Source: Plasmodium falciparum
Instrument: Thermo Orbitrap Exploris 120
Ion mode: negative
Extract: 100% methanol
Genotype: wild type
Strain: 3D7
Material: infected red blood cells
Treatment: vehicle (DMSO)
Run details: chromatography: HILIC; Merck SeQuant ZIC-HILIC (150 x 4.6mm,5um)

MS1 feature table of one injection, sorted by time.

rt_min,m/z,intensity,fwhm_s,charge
13.10,93.034,7.8e4,69,-
13.10,241.030,6.5e4,7,-
13.11,261.073,7.6e4,8,-
13.11,725.759,6.7e4,16,-
13.13,984.674,1.0e5,35,-
13.13,127.897,7.2e4,36,-
13.15,122.970,1.0e5,10,-
13.15,985.331,9.0e4,16,-
13.15,93.020,8.0e4,11,-
13.16,822.753,7.8e4,15,-
13.16,828.043,6.4e4,5,-
13.16,91.030,6.3e4,45,-
13.18,752.767,7.2e4,12,-
13.19,822.722,7.0e4,5,-
13.19,575.804,6.8e4,8,-
13.21,105.936,1.2e5,58,-
13.21,810.070,8.2e4,9,-
13.21,241.012,6.4e4,13,-
13.22,71.014,1.1e5,15,-
13.22,884.706,7.3e4,5,-
13.24,247.057,7.9e4,11,-
13.24,213.186,6.5e4,102,-
13.25,1020.653,8.5e4,24,-
13.25,723.425,6.7e4,7,-
13.25,823.409,6.5e4,13,-
13.27,873.716,1.1e5,9,-
13.27,642.278,7.7e4,25,-
13.28,199.098,7.5e4,62,-
13.31,602.834,7.4e4,17,-
13.33,526.925,2.0e5,17,-
13.33,483.965,1.2e5,17,-
13.33,251.962,1.1e5,11,-
13.33,640.379,8.7e4,25,-
13.33,725.758,6.8e4,16,-
13.34,570.889,9.4e4,21,-
13.34,577.803,9.4e4,23,-
13.34,852.718,7.3e4,5,-
13.34,526.913,7.0e4,11,-
13.36,504.943,4.1e5,15,1
13.36,402.995,1.2e5,17,-
13.36,882.684,6.8e4,17,-
13.36,675.812,6.5e4,7,-
13.37,548.907,1.4e5,17,-
13.37,860.701,1.1e5,29,-
13.37,360.971,9.8e4,22,-
13.37,655.816,9.1e4,17,-
13.37,604.783,8.7e4,27,-
13.37,761.780,7.7e4,12,-
13.37,410.902,7.6e4,20,-
13.37,708.798,6.4e4,14,-
13.37,584.787,6.3e4,18,-
13.39,154.062,7.2e4,30,-
13.40,338.989,2.8e5,25,-
13.40,736.748,9.2e4,17,-
13.40,622.830,7.4e4,7,-
13.40,516.866,7.0e4,15,-
13.40,569.848,6.7e4,16,-
13.42,504.931,1.3e5,15,-
13.42,463.883,1.1e5,14,-
13.42,723.737,9.6e4,8,-
13.42,496.870,8.1e4,17,-
13.44,172.958,2.7e5,38,-
13.44,966.668,1.1e5,30,-
13.44,384.876,7.1e4,16,-
13.45,442.017,2.4e5,17,-
13.45,659.764,1.1e5,10,-
13.45,352.862,1.1e5,17,-
13.45,463.999,7.2e4,15,-
13.47,569.265,4.7e5,4,-
13.47,195.906,3.9e5,4,-
13.47,272.883,1.8e5,5,-
13.47,192.911,1.2e5,6,-
13.47,143.916,8.3e4,9,-
13.47,589.295,6.5e4,9,-
13.48,111.020,6.8e4,45,-
13.48,118.918,6.7e4,9,-
13.48,617.772,6.5e4,17,-
13.50,648.773,9.2e4,21,-
13.51,500.817,8.4e4,18,-
13.54,117.929,1.2e5,18,-
13.57,405.844,1.1e5,17,-
13.57,525.941,8.6e4,16,-
13.57,372.858,6.7e4,6,-
13.59,319.876,8.6e4,17,-
13.59,472.821,8.0e4,17,-
13.59,406.849,7.8e4,16,-
13.59,425.850,6.6e4,10,-
13.60,503.959,1.4e5,17,-
13.60,343.888,9.8e4,11,-
13.60,547.923,7.6e4,9,-
13.60,429.856,6.3e4,12,-
13.62,481.977,5.3e5,16,1
13.62,740.493,4.9e5,25,-
13.62,458.844,9.2e4,11,-
13.63,462.067,7.5e4,11,-
13.63,564.808,6.5e4,12,-
13.65,714.478,1.7e5,19,-
13.65,396.870,7.0e4,10,-
13.65,472.839,7.0e4,14,-
13.65,531.255,6.3e4,28,-
